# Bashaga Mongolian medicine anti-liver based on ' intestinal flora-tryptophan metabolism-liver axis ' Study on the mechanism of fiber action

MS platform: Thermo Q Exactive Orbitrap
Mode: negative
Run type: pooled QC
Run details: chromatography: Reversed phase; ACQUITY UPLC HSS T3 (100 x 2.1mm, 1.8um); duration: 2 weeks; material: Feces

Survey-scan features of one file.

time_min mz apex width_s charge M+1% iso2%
8.47 477.1946 3.3e5 7 - - -
8.47 450.2990 3.0e5 9 1 25 -
8.47 554.3179 2.6e5 11 1 37 -
8.47 480.3096 2.1e5 13 - - -
8.47 433.2957 1.4e5 9 - - -
8.47 445.2573 1.3e5 9 - - -
8.47 440.2655 1.2e5 11 1 47 -
8.47 527.3031 1.2e5 22 1 30 -
8.47 491.3225 9.5e4 11 - - -
8.47 471.3477 7.6e4 13 - - -
8.47 343.2309 5.1e4 15 - - -
8.47 455.3169 4.0e4 20 - - -
8.47 116.9226 3.7e4 24 - - -
8.47 224.9207 3.2e4 24 - - -
8.47 355.8494 2.8e4 35 - - -
8.47 117.0544 2.6e4 17 - - -
8.47 157.9303 2.3e4 26 - - -
8.47 148.9692 2.3e4 22 - - -
8.47 358.8411 2.3e4 22 - - -
8.51 299.0955 5.1e5 7 - - -
8.51 431.3165 2.5e5 11 1 24 -
8.51 265.1809 2.2e5 11 - - -
8.51 432.2788 2.1e5 13 - - -
8.51 389.2699 8.4e4 11 - - -
8.51 226.9086 8.4e4 72 - - -
8.51 225.8969 7.9e4 39 - - -
8.51 252.9161 7.3e4 35 - - -
8.51 407.2805 4.8e4 11 - - -
8.51 467.2412 4.0e4 9 - - -
8.51 371.2261 3.6e4 9 - - -
8.51 411.8809 3.1e4 26 - - -
8.51 304.8694 3.0e4 22 - - -
8.54 339.2540 4.4e5 9 1 21 -
8.54 257.2121 3.5e5 9 - - -
8.54 215.8680 1.3e5 28 - - -
8.54 125.8720 1.2e5 33 - - -
8.54 242.8873 8.3e4 28 - - -
8.54 217.8651 7.9e4 39 - - -
8.54 127.8690 6.6e4 46 - - -
8.54 259.8777 5.2e4 17 - - -
8.54 387.2542 5.2e4 15 - - -
8.54 535.3074 5.1e4 24 - - -
8.54 163.8460 4.9e4 26 - - -
8.54 494.7895 4.7e4 69 - - -
8.54 493.2636 4.1e4 9 - - -
8.54 275.9060 4.0e4 33 - - -
8.54 228.9043 3.6e4 41 - - -
8.54 191.9278 2.9e4 30 - - -
8.54 316.7786 2.8e4 11 - - -
8.54 125.8979 2.6e4 11 - - -
8.54 309.8564 2.1e4 26 - - -
8.58 135.8936 4.1e5 54 - - -
8.58 143.8641 2.1e5 17 - - -
8.58 458.0667 1.5e5 11 - - -
8.58 456.0695 1.4e5 11 - - -
8.58 580.3341 1.3e5 13 - - -
8.58 414.1270 6.8e4 13 - - -
8.58 232.8584 6.6e4 39 - - -
8.58 538.1654 4.7e4 35 - - -
8.58 163.9126 3.8e4 26 - - -
8.58 389.9216 3.6e4 13 - - -
8.58 232.8252 2.6e4 22 - - -
8.62 507.3170 3.6e5 11 - - -
8.62 477.3586 2.1e5 11 1 31 -
8.62 395.1529 2.0e5 15 - - -
8.62 271.2280 1.3e5 6 - - -
8.62 424.1560 8.7e4 13 - - -
8.62 463.3793 8.1e4 17 - - -
8.62 134.8959 7.5e4 11 - - -
8.62 106.0398 6.8e4 11 - - -
8.62 410.2526 5.0e4 15 - - -
8.65 421.2960 4.1e5 6 - - -
8.65 375.2904 3.9e5 6 - - -
8.65 497.2887 2.8e5 17 1 28 -
8.65 647.3622 2.1e5 13 1 39 -
8.65 469.2571 1.0e5 22 1 37 -
8.65 524.3076 9.5e4 9 - - -
8.65 621.1454 9.2e4 6 - - -
8.65 179.8409 8.9e4 19 - - -
8.65 120.8956 7.8e4 9 - - -
8.65 177.8439 7.6e4 11 - - -
8.65 347.2593 6.8e4 19 - - -
8.65 442.1895 5.2e4 19 - - -
8.65 499.2683 4.7e4 11 - - -
8.65 429.3010 4.4e4 9 - - -
8.65 329.0282 4.1e4 9 - - -
8.65 169.8331 3.6e4 15 - - -
8.65 758.5408 2.9e4 24 - - -
8.69 536.1320 3.8e5 9 1 27 83
8.69 545.3328 3.1e5 11 - - -
8.69 623.4525 1.5e5 74 - - -
8.69 504.2184 1.3e5 9 - - -
8.69 492.1090 7.9e4 32 - - -
8.69 331.2315 7.5e4 11 - - -
8.69 494.1059 6.8e4 39 - - -
8.69 578.2702 6.8e4 17 - - -
8.69 524.2244 6.7e4 9 - - -
8.69 505.3536 6.4e4 52 - - -
8.69 356.0470 6.1e4 13 - - -
8.69 241.7931 5.5e4 15 - - -
